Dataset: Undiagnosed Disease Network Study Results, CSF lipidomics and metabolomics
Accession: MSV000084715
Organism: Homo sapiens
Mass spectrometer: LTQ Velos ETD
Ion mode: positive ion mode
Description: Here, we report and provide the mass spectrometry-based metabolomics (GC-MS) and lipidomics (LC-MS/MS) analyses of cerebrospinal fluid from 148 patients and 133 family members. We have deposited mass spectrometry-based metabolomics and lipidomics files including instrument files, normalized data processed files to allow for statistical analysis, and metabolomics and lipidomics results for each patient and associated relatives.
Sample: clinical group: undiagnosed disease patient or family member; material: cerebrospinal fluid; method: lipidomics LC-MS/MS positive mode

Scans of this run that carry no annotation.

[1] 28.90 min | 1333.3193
mz_array = [882.864,1003.168,1083.712,1104.865,1180.397,1243.783,1270.207,1271.280,1272.543,1278.585,1279.850,1285.940,1287.175,1291.907,1297.678,1301.705,1314.048,1315.292]
intensity_array = [509,63,306,80,78,174,74,184,83,119,58,158,87,420,247,121,39,999]

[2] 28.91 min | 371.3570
mz_array = [135.023,136.031,146.967,148.022,150.025,161.056,162.048,163.059,176.062,189.076,190.066,204.122,205.184,216.104,217.110,230.150,234.151,243.168,244.160,245.152,258.145,259.168,260.195,261.163,274.187,275.224,288.227,289.200]
intensity_array = [390,342,314,277,296,364,438,288,272,289,334,422,286,470,266,311,386,359,999,534,516,476,661,350,475,270,563,364]

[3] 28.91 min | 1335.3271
mz_array = [377.147,590.570,630.685,942.713,980.879,987.653,1071.084,1092.688,1141.291,1145.485,1148.058,1160.077,1201.062,1224.650,1229.391,1236.836,1244.751,1247.146,1257.393,1274.438,1275.345,1282.359,1289.215,1298.996,1299.863,1301.056,1316.903,1317.831]
intensity_array = [107,130,160,192,139,88,85,216,414,108,496,80,233,162,302,208,225,613,146,127,847,132,102,276,465,209,999,725]

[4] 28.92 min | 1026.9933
mz_array = [287.275,367.423,369.322,370.354,630.720,642.638,644.633,655.611,656.719,658.627,670.666,696.698,697.701,698.806,710.776,723.698,724.720,737.703,738.711,750.688,764.662,806.800,818.745]
intensity_array = [32,56,999,85,31,40,36,31,210,422,125,107,84,44,113,88,91,420,216,87,87,32,51]

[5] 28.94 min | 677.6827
mz_array = [204.834,324.272,329.364,335.189,369.416,370.308,371.310,393.119,409.139,411.069,445.140,457.357,473.236,485.284,506.825,535.314,547.227,554.078,597.444,616.470,618.406,621.341,631.713,633.626,659.634,660.492,661.364,677.677]
intensity_array = [117,84,74,80,461,999,772,68,80,74,103,109,73,76,75,65,231,75,86,80,87,201,190,126,256,183,680,402]

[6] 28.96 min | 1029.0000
mz_array = [369.260,370.266,371.355,645.692,656.629,657.617,658.577,659.588,660.550,670.746,671.616,697.615,698.639,699.682,711.719,712.736,724.758,725.641,726.621,737.612,738.649,739.631,740.777,751.755,752.689,765.727,998.692,1010.810]
intensity_array = [747,999,369,67,57,233,292,387,309,72,100,148,239,116,82,105,62,133,61,90,325,540,233,80,111,78,324,67]

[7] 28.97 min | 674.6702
mz_array = [100.884,102.127,185.906,243.216,246.113,305.245,306.248,319.894,369.352,370.355,586.100]
intensity_array = [42,68,38,36,39,999,736,38,92,214,47]

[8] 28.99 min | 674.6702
mz_array = [305.176,306.169,369.281,370.424,656.465,657.435]
intensity_array = [999,632,136,67,113,85]

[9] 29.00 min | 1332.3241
mz_array = [680.662,959.998,1017.952,1120.472,1141.414,1157.708,1230.272,1280.953,1307.120,1313.283]
intensity_array = [908,999,123,271,522,145,271,532,255,211]

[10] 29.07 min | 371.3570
mz_array = [135.011,136.004,147.049,148.044,149.030,161.081,162.047,163.143,176.063,190.099,204.138,205.158,216.109,217.098,230.206,234.134,235.159,243.072,244.144,245.136,258.203,259.184,260.166,261.208,274.204,275.184,288.193,289.228]
intensity_array = [424,505,342,550,476,505,817,361,517,479,676,344,435,401,504,534,501,475,999,750,552,620,566,489,452,504,679,728]

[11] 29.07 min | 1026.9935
mz_array = [233.164,355.207,367.368,369.237,370.322,644.654,656.566,658.532,669.830,670.692,684.687,696.541,697.645,710.647,723.661,724.713,737.559,738.596,750.661,764.646,778.627,792.657,818.582,966.946,1008.880]
intensity_array = [33,55,42,999,82,36,181,461,40,39,38,131,97,41,78,105,374,227,82,45,31,46,40,31,49]

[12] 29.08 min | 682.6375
mz_array = [312.292,313.260,314.265,369.372,370.337]
intensity_array = [999,944,209,35,47]

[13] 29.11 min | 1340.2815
mz_array = [469.254,681.522,689.457,770.445,879.675,965.365,1006.452,1055.790,1083.959,1088.714,1104.298,1127.017,1207.151,1207.990,1218.932,1222.383,1225.997,1233.987,1280.208,1287.300,1290.585,1296.997,1309.762,1311.082,1321.178,1322.141,1323.071,1332.623]
intensity_array = [201,529,493,360,236,204,239,250,215,651,326,206,200,395,247,324,193,226,465,327,397,345,481,679,848,677,999,503]

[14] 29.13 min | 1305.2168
mz_array = [339.212,341.170,680.678,952.887,1111.547,1134.171,1173.087,1175.387,1191.183,1202.469,1203.618,1205.291,1214.292,1217.348,1241.301,1242.343,1245.089,1246.154,1247.282,1260.503,1261.449,1269.019,1273.630,1275.158,1286.519,1287.286,1288.010,1289.115]
intensity_array = [85,132,92,102,115,201,189,101,136,131,229,116,89,247,281,132,876,515,149,143,333,251,137,167,571,999,646,91]

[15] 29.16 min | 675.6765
mz_array = [243.125,297.149,305.284,306.177,307.134,369.316,371.161,381.300,411.249,523.331,545.268,561.222,574.413,587.384,589.270,591.231,613.563,615.326,616.278,617.309,618.633,629.203,632.639,639.440,641.244,657.462,658.478,666.274]
intensity_array = [57,57,165,119,69,169,78,51,56,55,227,61,54,135,61,68,71,229,130,162,75,75,55,115,84,999,168,61]

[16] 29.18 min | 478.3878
mz_array = [123.074,207.059,343.150,347.281,349.259,389.380,390.476,391.306,393.181,394.089,403.151,404.256,405.254,416.391,417.409,418.279,419.317,420.281,421.206,430.320,432.424,435.270,442.220,443.280,459.435,460.335,461.343,469.765]
intensity_array = [101,69,699,166,342,117,118,207,102,123,103,145,218,97,131,384,361,181,207,69,71,113,123,181,128,999,801,73]

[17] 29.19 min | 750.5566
mz_array = [181.002,254.969,360.202,494.409,521.431,576.540,589.449,614.214,615.194,620.397,636.479,648.237,662.522,663.465,664.544,665.360,674.499,676.467,687.533,689.602,690.467,691.487,692.395,707.522,714.414,715.770,732.378,733.497]
intensity_array = [161,111,114,101,90,98,118,91,126,98,97,120,96,274,113,230,142,116,135,89,370,246,254,173,237,121,999,357]

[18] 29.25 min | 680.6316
mz_array = [311.265,312.248,369.291,624.411,662.434,663.437]
intensity_array = [44,999,38,92,161,87]

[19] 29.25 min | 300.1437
mz_array = [93.112,109.965,111.950,150.196,159.122,166.173,167.989,169.018,214.256,216.085,226.155,237.119,240.089,241.108,243.193,245.221,252.299,254.297,257.984,264.196,265.180,268.085,282.249,283.259]
intensity_array = [79,146,58,118,62,133,58,39,106,128,489,100,449,269,96,78,68,258,175,168,210,56,721,999]

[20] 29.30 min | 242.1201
mz_array = [98.124,105.989,123.067,126.014,154.112,161.056,166.190,168.133,169.153,180.913,182.035,183.060,184.079,184.949,187.036,193.952,196.180,198.226,199.199,200.044,204.936,206.213,207.162,214.210,224.029,225.159]
intensity_array = [32,47,62,43,45,47,43,30,233,68,999,245,142,49,39,33,251,72,162,200,36,60,83,47,972,449]

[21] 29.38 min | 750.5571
mz_array = [179.226,343.289,372.314,389.273,531.299,607.621,614.251,620.210,634.449,648.706,662.357,663.535,664.700,665.463,676.205,681.285,682.559,687.314,688.607,690.539,691.430,692.442,696.619,700.404,714.952,731.873,732.683,733.670]
intensity_array = [140,133,170,143,142,148,251,198,195,192,179,438,226,631,192,237,139,132,142,333,266,875,175,195,155,135,999,367]

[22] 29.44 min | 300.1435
mz_array = [101.012,114.157,137.062,158.005,160.100,165.131,166.177,189.019,190.093,195.192,197.882,211.116,212.168,222.172,236.895,240.148,241.167,243.107,254.246,258.901,264.266,265.124,282.283,283.192]
intensity_array = [78,292,36,43,38,43,111,50,50,46,153,217,45,109,55,258,186,165,229,35,106,103,999,459]

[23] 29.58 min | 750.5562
mz_array = [297.149,383.202,401.790,503.017,518.365,532.965,558.420,604.411,614.346,615.221,620.577,632.491,634.654,645.653,663.185,665.262,665.933,676.403,687.527,690.553,692.025,692.742,708.940,714.314,715.648,731.861,732.779,733.688]
intensity_array = [140,95,89,92,128,112,105,107,279,111,100,114,102,113,202,415,113,197,95,343,553,203,108,146,191,242,999,148]

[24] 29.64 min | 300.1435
mz_array = [114.095,123.021,135.834,152.059,159.095,166.073,166.950,169.110,179.168,185.083,196.155,200.028,221.917,236.099,240.191,242.268,245.269,254.103,255.255,264.264,265.274,282.934]
intensity_array = [37,250,67,270,31,122,52,56,40,124,73,236,59,79,535,509,98,142,186,138,41,999]

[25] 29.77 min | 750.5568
mz_array = [385.247,416.182,418.177,522.282,530.081,547.242,562.303,607.363,615.032,618.185,620.405,635.606,647.332,654.746,663.339,664.970,687.406,690.316,691.586,692.315,714.413,715.327,720.315,722.467,731.645,732.505,733.447,741.356]
intensity_array = [212,122,118,173,176,116,186,123,221,143,317,114,149,185,337,301,172,659,301,456,142,285,148,130,186,999,598,143]

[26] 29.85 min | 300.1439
mz_array = [81.084,84.094,98.088,101.055,114.010,129.965,136.901,139.065,158.891,164.112,165.041,167.089,198.140,210.093,220.846,225.121,240.073,244.929,256.257,257.958,265.269,282.206,283.008]
intensity_array = [107,186,206,50,195,370,377,93,251,365,78,47,204,193,70,94,530,77,162,317,103,999,583]

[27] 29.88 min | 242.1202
mz_array = [98.060,108.129,123.147,149.102,153.082,169.061,172.043,179.068,182.017,183.176,184.049,194.086,196.163,197.203,198.056,200.178,210.263,214.262,224.033,225.206]
intensity_array = [82,61,37,33,40,371,46,78,999,117,61,47,137,60,44,126,41,31,704,419]

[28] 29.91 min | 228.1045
mz_array = [98.096,100.115,112.015,113.075,114.134,115.129,123.079,129.098,133.104,134.011,140.011,158.127,167.996,169.016,170.103,175.162,182.171,184.169,186.144,187.087,188.007,192.125,193.114,200.153,204.999,210.130,211.154,226.005]
intensity_array = [51,82,47,70,44,85,57,72,48,47,52,51,659,409,249,127,342,92,551,89,83,361,456,98,45,939,999,92]

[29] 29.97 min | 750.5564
mz_array = [421.110,478.440,562.251,578.452,614.613,615.474,619.610,620.473,636.214,661.574,662.541,663.362,665.338,666.133,669.438,676.440,687.326,690.399,692.203,703.963,714.579,715.372,720.377,731.655,732.436,733.551,741.137,742.195]
intensity_array = [108,134,138,170,350,119,120,291,269,113,175,233,516,135,151,146,211,589,520,129,211,232,132,233,999,483,157,123]

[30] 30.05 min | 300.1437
mz_array = [111.932,114.135,128.995,144.993,165.035,167.164,170.136,179.012,211.038,226.129,236.088,240.251,241.196,245.088,251.940,258.239,260.004,264.227,265.959,282.062,283.275]
intensity_array = [491,78,183,108,339,95,140,550,419,74,335,857,376,420,251,959,453,346,142,251,999]
